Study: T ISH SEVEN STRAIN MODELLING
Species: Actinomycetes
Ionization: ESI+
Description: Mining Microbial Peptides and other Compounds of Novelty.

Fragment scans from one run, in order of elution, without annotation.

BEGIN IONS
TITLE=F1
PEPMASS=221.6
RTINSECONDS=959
221.6 100
202.3 16
202.2 60
202.1 14
202.1 3
201.9 3
196.9 3
196.9 10
196.9 8
196.8 2
196.8 34
196.8 8
196.7 9
184.1 3
184.0 4
172.9 3
159.4 3
136.8 3
127.1 2
127.1 2
98.7 2
87.5 7
87.5 4
83.0 6
77.6 3
74.6 2
73.6 3
73.6 5
73.6 14
68.1 2
64.1 2
55.7 2
END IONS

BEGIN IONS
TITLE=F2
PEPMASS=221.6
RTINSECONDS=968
221.7 3
221.6 100
205.1 2
202.3 16
202.3 3
202.2 58
202.2 7
202.1 15
196.9 4
196.9 9
196.9 6
196.8 35
196.8 3
196.8 7
196.7 9
184.1 4
140.9 3
126.9 2
124.4 3
113.1 3
110.1 2
110.0 3
90.2 3
87.5 7
87.5 4
83.0 6
79.7 2
77.4 3
73.6 16
73.6 4
69.0 2
67.1 2
62.1 2
60.9 2
58.2 2
53.7 3
END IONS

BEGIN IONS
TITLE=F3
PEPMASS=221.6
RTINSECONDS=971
221.6 100
221.6 5
202.3 16
202.2 56
202.1 15
196.9 3
196.9 10
196.9 6
196.8 33
196.8 4
196.8 9
196.7 10
196.7 4
172.0 3
171.0 3
158.9 2
142.2 3
131.7 3
89.8 2
87.5 3
87.5 6
87.5 4
83.0 6
73.6 4
73.6 16
68.6 2
66.1 2
60.6 3
59.5 3
END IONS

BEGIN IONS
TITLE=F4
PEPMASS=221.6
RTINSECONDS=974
221.7 3
221.6 100
202.3 15
202.2 56
202.1 16
196.9 8
196.9 7
196.8 33
196.8 10
196.7 10
196.7 3
185.8 3
184.1 2
184.0 3
165.9 2
158.3 3
157.1 2
152.3 2
113.5 3
90.2 3
90.1 2
87.5 3
87.5 7
87.5 5
83.0 4
73.6 14
64.9 3
60.0 2
56.2 2
55.6 2
END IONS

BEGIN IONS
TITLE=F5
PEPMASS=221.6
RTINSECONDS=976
221.6 100
202.3 14
202.2 58
202.1 16
198.1 3
196.9 3
196.9 11
196.9 6
196.9 4
196.8 33
196.8 9
196.7 9
184.0 3
157.9 3
147.7 3
140.6 2
129.3 2
123.0 3
111.5 2
106.4 3
90.2 3
87.5 5
87.5 5
87.0 3
83.0 8
73.6 3
73.6 12
73.6 8
68.6 2
64.4 3
55.1 2
END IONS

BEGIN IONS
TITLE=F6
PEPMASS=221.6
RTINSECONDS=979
221.6 4
221.6 100
217.0 2
215.0 3
202.4 3
202.3 18
202.2 55
202.1 16
201.9 3
197.0 2
196.9 2
196.9 9
196.9 6
196.9 3
196.8 33
196.8 2
196.8 8
196.7 10
194.3 3
158.6 2
158.5 3
158.1 3
135.4 3
113.4 2
87.5 5
87.5 7
87.5 3
87.1 2
83.0 6
77.1 3
73.6 16
66.0 3
65.6 3
63.2 2
END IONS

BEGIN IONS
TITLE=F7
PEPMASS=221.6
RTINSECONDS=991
221.6 100
202.3 17
202.3 4
202.2 57
202.1 15
197.2 3
197.0 3
196.9 11
196.9 6
196.8 5
196.8 35
196.8 8
196.7 10
185.9 2
183.9 3
183.7 3
165.5 3
156.1 2
147.7 2
145.0 3
141.0 3
140.9 3
139.8 3
126.4 2
110.6 2
90.9 2
87.5 7
87.5 3
85.2 2
83.0 5
81.1 3
73.6 9
73.6 9
73.5 2
69.3 2
66.0 2
END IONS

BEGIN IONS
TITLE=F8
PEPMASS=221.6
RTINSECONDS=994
221.6 100
221.5 3
202.3 13
202.2 58
196.9 11
196.8 33
196.7 10
184.0 3
140.9 3
139.7 3
102.1 3
90.2 3
87.5 8
84.9 2
83.0 5
73.6 12
68.7 3
66.5 3
50.9 2
END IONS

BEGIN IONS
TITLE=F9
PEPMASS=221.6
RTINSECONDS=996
221.6 100
217.1 2
202.3 16
202.2 58
202.1 16
196.9 2
196.9 12
196.9 5
196.8 33
196.8 10
196.7 10
193.2 2
184.1 3
184.0 3
149.9 2
147.6 2
136.7 3
135.2 2
129.3 3
107.1 2
94.0 2
90.2 3
87.5 3
87.5 7
87.5 3
87.5 3
85.7 2
83.0 5
77.0 2
73.6 16
63.4 3
60.6 2
54.3 3
54.0 2
END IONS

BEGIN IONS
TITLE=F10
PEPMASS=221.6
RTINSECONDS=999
221.6 100
202.3 13
202.2 58
202.1 15
196.9 11
196.8 35
196.7 10
171.4 2
152.0 2
102.6 2
87.5 7
87.5 3
83.0 5
73.6 17
67.9 2
63.9 2
54.2 2
53.6 2
END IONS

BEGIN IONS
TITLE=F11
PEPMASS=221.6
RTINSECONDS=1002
221.6 100
202.2 57
202.1 16
196.9 9
196.8 32
196.7 11
184.0 3
179.1 3
152.6 3
146.1 2
140.4 3
123.7 3
96.1 2
87.5 6
83.0 6
73.6 9
59.4 2
END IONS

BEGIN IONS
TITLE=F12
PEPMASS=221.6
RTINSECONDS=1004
221.6 100
202.4 3
202.3 14
202.2 60
202.1 15
201.9 3
196.9 11
196.9 7
196.9 5
196.8 31
196.8 9
196.7 11
196.7 4
196.7 3
184.1 4
184.0 3
138.6 3
131.6 3
101.0 2
89.5 3
87.5 6
87.5 4
87.5 4
83.0 5
73.6 4
73.6 16
69.2 2
67.9 2
65.6 3
END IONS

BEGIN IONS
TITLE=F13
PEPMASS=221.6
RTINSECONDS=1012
221.6 100
202.3 15
202.2 56
202.2 17
196.9 3
196.9 12
196.9 7
196.9 4
196.8 33
196.8 9
196.7 11
196.7 3
188.1 2
184.0 3
183.4 3
167.3 3
138.0 3
94.4 3
87.5 3
87.5 8
87.5 3
83.9 3
83.0 5
75.0 2
74.3 2
73.6 17
70.5 2
69.4 2
63.1 2
62.3 2
54.1 3
END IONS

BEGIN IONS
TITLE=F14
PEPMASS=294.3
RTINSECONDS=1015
294.3 9
294.3 42
221.6 3
221.6 100
221.6 4
221.5 4
202.3 15
202.2 58
202.2 15
201.9 3
197.0 4
196.9 3
196.9 9
196.9 6
196.8 33
196.8 3
196.8 8
196.8 10
185.7 2
184.1 3
157.5 2
151.7 2
133.5 2
100.4 2
97.5 2
90.0 3
87.5 2
87.5 7
83.0 4
82.2 3
73.6 14
END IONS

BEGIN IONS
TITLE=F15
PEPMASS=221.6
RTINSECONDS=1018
221.6 100
202.2 59
196.9 9
196.8 34
196.7 9
194.1 2
183.6 3
183.3 3
124.2 2
114.7 3
104.1 2
87.5 6
83.0 6
73.6 12
54.0 2
END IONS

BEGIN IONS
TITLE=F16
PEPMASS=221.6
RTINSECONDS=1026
221.6 100
202.4 3
202.3 15
202.2 56
202.2 17
202.1 3
197.8 3
196.9 10
196.9 4
196.8 33
196.8 5
196.8 8
196.8 9
196.7 4
180.3 3
150.9 3
140.2 3
133.2 3
120.9 2
120.6 3
113.5 3
87.5 8
87.5 3
83.8 3
83.0 6
75.0 2
73.6 11
73.6 8
73.6 6
72.0 2
56.9 2
53.1 2
END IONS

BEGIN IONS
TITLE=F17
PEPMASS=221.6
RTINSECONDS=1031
221.6 100
219.5 3
217.1 2
202.3 15
202.2 59
202.2 3
202.2 14
196.9 11
196.9 6
196.8 35
196.8 9
196.8 10
193.4 2
184.1 4
183.9 3
178.5 3
177.3 3
145.9 2
138.2 2
125.1 3
90.2 3
90.0 3
87.5 8
87.5 3
83.0 7
75.5 3
73.6 2
73.6 3
73.6 16
67.0 2
66.3 2
66.0 3
61.9 2
58.4 2
54.0 2
54.0 3
END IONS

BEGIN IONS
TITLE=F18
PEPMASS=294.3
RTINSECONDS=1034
294.3 47
267.5 2
239.6 2
221.6 100
207.3 3
204.6 3
202.2 58
196.9 10
196.8 34
196.8 10
184.1 3
109.8 2
102.7 2
87.5 7
87.5 3
83.0 5
75.9 2
73.6 16
END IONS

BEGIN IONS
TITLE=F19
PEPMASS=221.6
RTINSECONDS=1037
221.6 100
214.1 2
202.3 15
202.2 57
202.2 12
196.9 10
196.9 8
196.8 31
196.8 8
196.8 11
196.7 3
184.1 4
170.5 2
118.6 2
113.2 3
110.6 2
99.0 2
87.5 6
83.0 4
83.0 2
81.0 2
73.6 3
73.6 15
73.6 6
70.1 3
65.7 2
56.3 2
51.9 3
50.7 2
END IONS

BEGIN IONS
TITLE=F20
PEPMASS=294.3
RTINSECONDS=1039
294.3 47
276.3 3
256.4 3
236.5 2
221.6 100
208.2 3
202.3 16
202.2 56
202.2 3
202.2 16
202.1 3
196.9 10
196.9 6
196.8 34
196.8 8
196.8 9
184.1 4
184.0 3
145.7 2
140.1 2
137.0 3
124.7 2
97.2 2
93.1 2
92.1 2
89.1 2
87.5 4
87.5 3
87.5 6
83.0 5
75.7 2
73.6 14
71.0 2
70.1 3
END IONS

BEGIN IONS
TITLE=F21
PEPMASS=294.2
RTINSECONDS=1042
294.4 4
294.3 48
294.2 3
277.1 3
269.4 3
260.8 3
239.8 2
237.8 2
221.6 100
202.3 15
202.2 58
202.2 15
197.0 3
197.0 3
196.9 11
196.9 6
196.8 33
196.8 8
196.8 10
196.7 4
196.7 4
190.3 3
187.0 3
184.1 4
181.5 3
151.9 2
107.4 3
100.0 2
97.1 2
87.5 4
87.5 8
87.5 5
83.0 6
74.7 3
73.6 16
END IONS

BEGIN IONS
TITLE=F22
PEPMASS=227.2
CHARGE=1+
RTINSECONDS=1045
221.6 100
202.3 16
202.2 56
202.2 3
202.2 16
196.9 9
196.9 6
196.8 32
196.8 8
196.8 11
184.1 3
183.9 3
183.8 3
164.7 3
156.7 2
90.2 3
87.5 5
87.5 3
83.0 6
73.6 5
73.6 14
73.2 3
65.8 2
65.1 2
63.1 3
60.0 2
57.6 3
54.0 2
53.9 3
END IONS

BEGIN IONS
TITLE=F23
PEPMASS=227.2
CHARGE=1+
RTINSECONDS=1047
221.6 100
202.3 17
202.2 58
202.2 16
202.1 3
196.9 10
196.9 5
196.8 33
196.8 9
196.8 10
196.7 3
196.7 3
184.1 4
183.8 3
151.4 3
145.0 2
142.8 2
141.0 2
132.0 2
106.6 3
99.3 3
92.6 3
87.5 3
87.5 7
83.0 6
73.6 3
73.6 17
73.6 3
71.6 2
64.3 3
57.0 2
END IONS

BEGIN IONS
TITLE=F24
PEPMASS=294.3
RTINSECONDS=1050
294.3 44
221.6 100
202.3 13
202.2 56
202.2 15
196.9 10
196.9 7
196.9 4
196.8 33
196.8 8
196.8 11
196.7 3
196.7 3
183.3 3
158.5 3
156.3 3
149.7 3
149.5 2
131.3 2
107.6 3
107.1 2
101.4 3
99.1 3
87.5 7
87.5 4
83.0 6
73.6 14
END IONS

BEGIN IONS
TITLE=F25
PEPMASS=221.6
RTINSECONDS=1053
221.6 3
221.6 100
217.2 3
202.4 3
202.3 16
202.3 2
202.2 57
202.2 15
198.7 3
196.9 3
196.9 11
196.9 6
196.8 33
196.8 9
196.8 10
187.4 3
184.8 2
184.1 4
92.5 2
90.0 2
87.5 6
87.5 4
83.0 6
73.6 17
73.6 3
73.1 2
72.0 2
63.1 3
54.0 2
END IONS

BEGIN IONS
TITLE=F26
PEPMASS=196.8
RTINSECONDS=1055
196.9 9
196.9 33
196.9 18
196.8 100
196.8 27
196.8 33
184.1 9
128.2 8
125.1 7
109.6 7
104.2 7
90.1 7
87.5 12
87.5 21
87.5 15
84.9 8
83.0 17
77.6 8
73.6 35
73.6 19
73.6 9
71.6 9
60.6 7
59.3 8
55.4 49
55.4 7
END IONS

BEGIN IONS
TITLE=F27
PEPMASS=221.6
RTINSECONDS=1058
221.6 4
221.6 100
202.3 17
202.2 58
202.2 15
202.1 3
196.9 9
196.9 6
196.9 5
196.8 34
196.8 8
196.8 11
196.7 3
183.8 2
177.8 3
150.6 2
148.0 2
140.9 4
133.4 3
130.9 3
130.9 2
122.5 3
87.5 2
87.5 3
87.5 8
87.5 3
87.5 2
83.0 7
82.1 3
73.6 16
59.0 3
57.7 2
53.4 3
52.0 2
END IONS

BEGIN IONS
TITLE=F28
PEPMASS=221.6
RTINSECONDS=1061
221.6 4
221.6 100
202.3 14
202.2 58
202.2 4
202.2 15
197.1 2
196.9 10
196.9 6
196.8 34
196.8 4
196.8 9
196.8 9
192.1 2
178.9 2
173.4 2
167.1 2
163.5 3
127.9 2
112.4 3
87.5 3
87.5 6
87.5 3
86.9 2
85.1 2
83.9 2
83.0 7
76.9 2
73.6 4
73.6 17
73.6 7
70.4 2
67.3 2
52.1 2
END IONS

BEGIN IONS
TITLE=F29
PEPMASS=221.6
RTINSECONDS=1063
221.6 3
221.6 100
202.4 2
202.3 13
202.2 55
202.2 14
196.9 11
196.9 7
196.9 3
196.8 34
196.8 8
196.8 9
196.7 3
196.7 4
184.0 4
183.8 3
154.9 3
144.8 2
140.9 2
138.8 2
133.1 3
124.1 3
104.7 3
97.1 3
90.1 2
87.5 4
87.5 7
87.5 3
83.0 5
76.1 3
73.6 2
73.6 13
64.5 2
54.0 2
END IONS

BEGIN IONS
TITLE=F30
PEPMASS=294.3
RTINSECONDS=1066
294.4 4
294.3 43
264.9 3
254.9 3
221.6 3
221.6 100
216.5 2
202.3 16
202.3 5
202.2 58
202.2 15
197.0 3
196.9 11
196.9 5
196.8 33
196.8 7
196.8 8
196.7 3
184.1 4
134.2 3
126.4 2
97.4 2
95.5 3
95.0 2
87.5 6
83.0 7
END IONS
